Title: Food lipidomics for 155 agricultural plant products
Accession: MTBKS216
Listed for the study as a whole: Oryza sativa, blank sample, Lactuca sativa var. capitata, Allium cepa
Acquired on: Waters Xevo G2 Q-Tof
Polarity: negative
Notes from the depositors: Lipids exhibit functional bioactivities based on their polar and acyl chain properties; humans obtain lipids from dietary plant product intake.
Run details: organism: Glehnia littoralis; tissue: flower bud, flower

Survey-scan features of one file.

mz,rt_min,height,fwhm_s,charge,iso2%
697.4772,7.84,1.8e3,6,-,-
197.8074,7.86,1.1e3,11,-,-
748.6172,7.86,5.7e3,6,1,-
195.8119,7.92,1.0e3,3,-,-
671.4739,7.93,1.9e3,2,-,-
699.4965,7.93,1.8e3,6,1,16
673.4729,7.94,1.0e3,1,-,-
971.7957,7.99,3.3e3,5,1,-
961.7664,7.99,9.7e2,4,-,-
697.4863,8.01,2.2e3,9,-,-
695.4677,8.01,1.8e3,12,1,-
197.8087,8.01,1.0e3,4,-,-
697.4809,8.06,1.9e3,10,-,-
109.0392,8.06,1.0e3,2,-,-
299.1995,8.06,9.8e2,2,-,-
299.2035,8.08,1.0e3,3,-,-
197.8058,8.09,9.8e2,2,-,-
100.9331,8.10,1.4e3,6,-,-
673.4831,8.10,1.0e3,8,-,-
158.9721,8.13,1.3e3,4,-,-
673.4776,8.13,9.7e2,2,-,-
197.8080,8.13,1.3e3,2,-,-
699.5023,8.14,1.3e3,2,1,-
158.9765,8.15,1.2e3,2,-,-
180.8394,8.15,1.0e3,9,-,-
672.4742,8.16,1.1e3,3,-,-
671.4666,8.18,2.4e3,10,-,-
695.4676,8.18,1.8e3,9,1,-
698.4897,8.21,1.1e3,4,-,-
697.4765,8.23,1.3e3,2,-,-
109.0397,8.28,1.0e3,3,-,-
925.7519,8.31,1.7e3,6,1,24
695.4607,8.38,1.6e3,3,-,-
673.4774,8.38,1.1e3,10,-,-
672.4701,8.42,1.6e3,6,-,-
195.8097,8.43,1.1e3,3,-,-
178.8415,8.44,1.9e3,15,-,-
176.8434,8.45,1.4e3,6,-,-
100.9336,8.49,1.2e3,2,-,-
671.4683,8.52,2.4e3,13,-,-
697.4818,8.53,1.9e3,18,-,-
696.4750,8.53,9.6e2,1,-,-
695.4778,8.59,1.2e3,2,-,-
928.7715,8.64,1.6e3,2,-,-
144.8815,8.65,9.8e2,1,-,-
928.7668,8.68,2.3e3,6,-,-
927.7661,8.70,3.6e3,6,-,-
671.4662,8.80,2.0e3,11,-,-
699.4972,8.81,1.5e3,13,1,-
695.4693,8.81,1.7e3,3,1,-
180.8400,8.81,9.5e2,5,-,-
100.9330,8.82,9.7e2,5,-,-
697.4822,8.83,1.5e3,3,-,-
299.2015,8.84,1.1e3,8,-,-
672.4709,8.85,9.6e2,7,-,-
178.8429,8.88,2.1e3,10,-,-
697.4817,8.91,1.9e3,7,-,-
197.8078,8.94,9.8e2,8,-,-
671.4593,8.94,1.6e3,2,-,-
109.0397,9.00,1.1e3,3,-,-
219.8480,9.02,1.1e3,2,-,-
929.7823,9.08,2.4e3,7,-,-
930.7856,9.09,1.2e3,9,-,-
697.4810,9.11,1.1e3,4,-,-
695.4639,9.18,1.3e3,7,-,-
671.4654,9.19,1.8e3,12,1,-
158.9757,9.24,1.0e3,4,-,-
100.9335,9.29,1.3e3,7,-,-
697.4801,9.29,1.4e3,14,1,-
180.8399,9.29,1.3e3,7,-,-
178.8425,9.31,1.9e3,21,-,-
699.4934,9.37,1.2e3,2,-,-
671.4647,9.39,1.7e3,4,-,-
699.4924,9.41,1.1e3,1,-,-
109.0429,9.51,9.9e2,1,-,-
699.4880,9.53,1.1e3,2,1,14
299.2001,9.53,9.7e2,3,-,-
699.4997,9.55,9.6e2,6,-,-
695.4660,9.55,1.2e3,13,-,-
697.4838,9.59,1.5e3,8,-,-
671.4658,9.60,1.6e3,12,-,-
697.4747,9.60,9.8e2,2,-,-
100.9333,9.62,1.3e3,5,-,-
695.4645,9.67,1.5e3,7,-,-
180.8396,9.67,1.4e3,9,-,-
695.4709,9.69,1.1e3,1,-,-
697.4786,9.74,1.3e3,12,-,-
158.9749,9.75,1.4e3,11,-,-
695.4641,9.76,1.1e3,6,-,-
671.4654,9.85,1.6e3,23,-,-
197.8088,9.86,1.0e3,6,-,-
158.9746,9.87,1.6e3,2,-,-
696.4594,9.93,1.1e3,3,-,-
299.2010,9.95,1.3e3,5,-,-
695.4687,9.96,1.0e3,9,-,-
158.9754,9.99,1.4e3,4,-,-
697.4776,9.99,1.1e3,5,-,-
695.4646,10.00,1.1e3,4,-,-
697.4876,10.06,1.2e3,4,-,-
180.8401,10.08,1.1e3,18,-,-
